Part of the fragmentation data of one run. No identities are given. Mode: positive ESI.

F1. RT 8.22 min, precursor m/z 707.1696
149.0445;0.03
207.0283;0.03
208.0326;0.02
223.0661;0.05
224.0640;0.03
225.0437;0.06
226.0417;0.03
227.0419;0.02
267.9984;0.02
281.0500;0.05
282.0499;0.03
283.0455;0.04
285.0107;0.06
286.0127;0.04
287.0068;0.04
288.0041;0.02
299.0603;0.13
300.0602;0.04
301.0583;0.04
302.0638;0.02
303.0428;0.02
341.0167;0.02
343.0146;0.03
344.0036;0.02
355.0706;0.04
356.0690;0.06
357.0699;0.05
358.0651;0.03
359.0241;0.02
360.0269;0.04
361.0254;0.04
373.0995;0.02
431.0871;0.03
661.4305;0.02
705.4902;0.02
707.1683;1.00

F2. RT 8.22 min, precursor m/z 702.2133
147.0648;0.19
149.0460;0.23
207.0322;0.25
221.0793;0.08
223.0649;0.64
224.0658;0.16
225.0433;0.48
226.0472;0.08
266.9996;0.40
267.9996;0.12
268.9792;0.12
281.0518;0.41
282.0491;0.14
283.0374;0.11
285.0089;0.45
286.0124;0.23
297.0794;0.07
299.0610;0.85
300.0636;0.22
301.0626;0.10
302.0622;0.07
303.0199;0.07
324.9834;0.14
341.0177;0.29
342.0161;0.16
343.0156;0.09
355.0698;1.00
356.0703;0.45
357.0660;0.26
359.0264;0.46
360.0282;0.11
361.0252;0.09
371.1017;0.11
429.0863;0.13
430.0929;0.07
431.0829;0.09

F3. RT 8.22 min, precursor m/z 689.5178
52.0245;0.08
107.9718;0.10
129.0572;0.09
131.8944;0.07
147.9344;0.07
149.0477;0.19
153.0248;0.09
223.0615;0.08
226.0410;0.07
227.1195;0.08
251.9168;0.09
267.0027;0.08
270.9914;0.08
285.0230;0.10
288.0107;0.08
304.7564;0.08
316.0896;0.09
356.0629;0.16
357.0670;0.12
361.0165;0.07
362.0320;0.09
380.0729;0.10
384.0215;0.08
446.2922;0.08
469.2647;0.09
490.4659;0.11
521.3197;0.07
548.3412;0.12
621.3920;0.07
656.3522;0.08
658.7612;0.09
666.4153;0.08
686.7816;0.08
687.1467;0.09
687.2455;0.07
689.5125;1.00

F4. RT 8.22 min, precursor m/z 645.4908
121.1092;0.04
158.9658;0.04
171.0700;0.04
177.1256;0.03
186.8879;0.04
214.1629;0.04
228.1255;0.03
239.8521;0.04
246.1377;0.04
267.0089;0.04
293.1290;0.04
293.1528;0.03
303.8051;0.04
338.2007;0.04
343.1417;0.05
348.2373;0.04
419.3477;0.04
421.3226;0.04
433.3032;0.04
437.2064;0.04
438.2682;0.04
463.2437;0.04
476.1537;0.06
506.2968;0.04
534.2596;0.04
547.1533;0.04
564.7228;0.04
569.9138;0.03
572.6634;0.04
577.4841;0.04
584.7336;0.04
603.6642;0.04
622.7473;0.04
626.9214;0.04
642.9092;0.04
645.4899;1.00

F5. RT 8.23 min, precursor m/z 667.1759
97.9398;0.36
129.9950;0.42
144.0698;0.42
147.0683;0.92
148.8679;0.35
149.0440;0.69
151.0517;0.36
151.0811;0.37
156.9546;0.37
158.9633;0.73
169.0481;0.35
198.0896;0.40
208.0343;0.42
220.1844;0.37
221.0760;0.35
221.0957;0.42
225.0435;0.75
266.9922;0.37
268.9899;0.46
283.0296;0.34
291.2374;0.34
310.1833;0.39
341.0243;0.54
342.0034;0.35
344.0078;0.34
355.0839;0.42
359.0216;0.63
360.0296;1.00
361.0453;0.43
369.1024;0.36
440.2204;0.54
565.4325;0.40
640.9174;0.39
663.4337;0.49
664.4404;0.81
665.4332;0.40

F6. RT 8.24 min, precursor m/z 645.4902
85.8904;0.07
117.0887;0.06
121.1047;0.06
137.0059;0.05
181.0782;0.05
202.1070;0.04
223.0672;0.06
252.0651;0.05
262.2557;0.04
277.1295;0.05
291.1111;0.04
301.1430;0.05
303.3021;0.05
305.1246;0.05
347.1793;0.05
365.1475;0.06
368.3645;0.05
442.9680;0.05
488.8447;0.06
496.3986;0.05
517.1559;0.05
523.2524;0.05
535.0738;0.06
562.3693;0.04
570.2840;0.05
594.2966;0.05
627.1202;0.05
642.4380;0.05
643.4236;0.04
643.4930;0.04
643.5872;0.08
643.7669;0.06
645.4911;1.00

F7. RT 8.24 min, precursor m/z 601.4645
60.9354;0.06
74.0876;0.05
91.0481;0.07
98.9845;0.06
111.1130;0.05
111.9032;0.06
135.1138;0.05
165.0939;0.06
173.1221;0.05
207.1291;0.04
231.0294;0.05
281.1965;0.04
289.2400;0.05
295.2350;0.05
320.2323;0.04
329.1696;0.05
336.0262;0.07
356.4148;0.05
357.2870;0.05
365.2201;0.04
413.1993;0.06
414.3612;0.05
442.8884;0.04
459.2679;0.05
464.3234;0.05
485.3876;0.04
542.6277;0.05
553.1330;0.05
566.0522;0.05
569.3385;0.04
592.3719;0.06
598.5010;0.05
598.8760;0.05
599.4501;0.05
599.5175;0.11
601.4632;1.00

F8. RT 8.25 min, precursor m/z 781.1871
147.0641;0.12
220.1813;0.15
223.0609;0.13
224.0642;0.12
266.9959;0.11
283.0486;0.12
286.0097;0.12
288.0126;0.12
299.0645;0.14
300.0649;0.11
302.9451;0.11
342.0215;0.11
343.0087;0.15
347.9882;0.14
355.0751;0.18
358.0851;0.17
359.0227;0.20
373.0878;0.19
375.0990;0.12
409.9448;0.14
417.0476;0.11
440.7631;0.13
529.1970;0.12
532.5079;0.11
541.9819;0.12
561.9493;0.15
562.2986;0.11
665.6083;0.12
669.4445;0.11
708.4811;0.12
751.9270;0.11
752.2878;0.13
778.5728;0.17
779.2225;0.17
779.4694;0.11
781.1850;1.00

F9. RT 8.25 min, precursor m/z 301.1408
75.9806;0.57
97.0318;0.35
114.0909;0.51
119.0698;0.39
121.9824;0.46
133.0994;0.55
141.9110;0.45
142.9562;0.48
158.0861;0.37
172.1087;0.42
184.2092;0.35
185.1190;0.91
186.0914;0.38
197.0879;0.52
198.1282;1.00
199.1313;0.44
203.1241;0.45
204.1721;0.49
212.1461;0.59
212.2571;0.67
216.0836;0.39
216.1099;0.37
218.1864;0.38
225.1649;0.43
240.1324;0.40
240.2299;0.51
241.1359;0.45
242.1135;0.43
254.1835;0.37
255.1904;0.43
259.1353;0.35
270.1694;0.35
271.0931;0.44
284.2050;0.42
299.2226;0.61
299.2563;0.39

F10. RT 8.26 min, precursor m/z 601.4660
60.0176;0.05
118.0901;0.05
121.9187;0.04
124.0863;0.04
138.0329;0.05
147.1099;0.05
155.9388;0.04
157.0992;0.04
158.9682;0.05
196.1139;0.04
197.8598;0.05
226.9394;0.07
249.1129;0.06
272.2015;0.05
325.2310;0.05
328.1088;0.04
328.1678;0.18
328.2133;0.05
329.1610;0.07
336.9681;0.05
346.1676;0.05
358.1981;0.06
365.2277;0.06
366.2322;0.05
366.2589;0.05
376.3104;0.05
387.1596;0.05
399.2041;0.05
419.3188;0.06
423.1914;0.05
460.1470;0.05
515.7086;0.05
599.2803;0.05
599.4388;0.06
599.5264;0.07
601.4634;1.00

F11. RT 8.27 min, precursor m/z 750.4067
101.0926;0.08
117.0963;0.09
121.0675;0.10
147.0738;0.10
173.1194;0.08
215.0433;0.09
243.1366;0.09
256.9581;0.10
257.1208;0.08
262.1236;0.08
270.9846;0.09
311.1127;0.10
337.9556;0.11
359.2007;0.08
428.2137;0.08
453.2693;0.10
471.1493;0.08
507.2014;0.08
522.8519;0.09
548.8582;0.09
638.2793;0.08
650.5771;0.09
653.3058;0.08
654.3442;0.08
679.4618;0.11
693.3386;0.15
694.3513;0.21
695.3398;0.12
708.9633;0.10
709.3818;1.00
710.3843;0.72
711.3741;0.47
712.3835;0.30
713.3784;0.10
725.8193;0.08
748.4551;0.10

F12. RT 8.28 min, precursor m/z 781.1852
46.0156;0.30
129.9903;0.34
140.0748;0.25
223.0677;0.24
223.0738;0.31
226.0438;0.38
227.0204;0.31
259.1834;0.24
265.2003;0.24
286.0071;0.24
288.0024;0.24
299.0537;0.28
337.1835;0.41
343.0127;0.30
355.0542;0.27
356.0576;0.41
359.0478;0.43
372.0984;0.32
432.9259;0.24
513.2753;0.25
525.0706;0.24
571.0447;0.26
601.5042;0.31
611.9317;0.26
642.4395;0.26
680.9256;0.30
693.9842;0.46
695.0092;0.47
728.4706;0.26
767.6067;0.29
778.5267;0.24
778.8250;0.26
779.1805;0.30
779.4751;0.36
779.5231;0.45
781.1909;1.00

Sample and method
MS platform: maXis
Study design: A library of known pharmacologically active compounds was pooled by plate row and analysed by LC-MS/MS to build reference spectra for a spectral library. Each run holds a pool of compounds from one library stock plate, with no biological comparison.
Extract: methanol
Run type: standard
Dose: 10 µM
Title: NIH Pharmacologically Active Library
Repository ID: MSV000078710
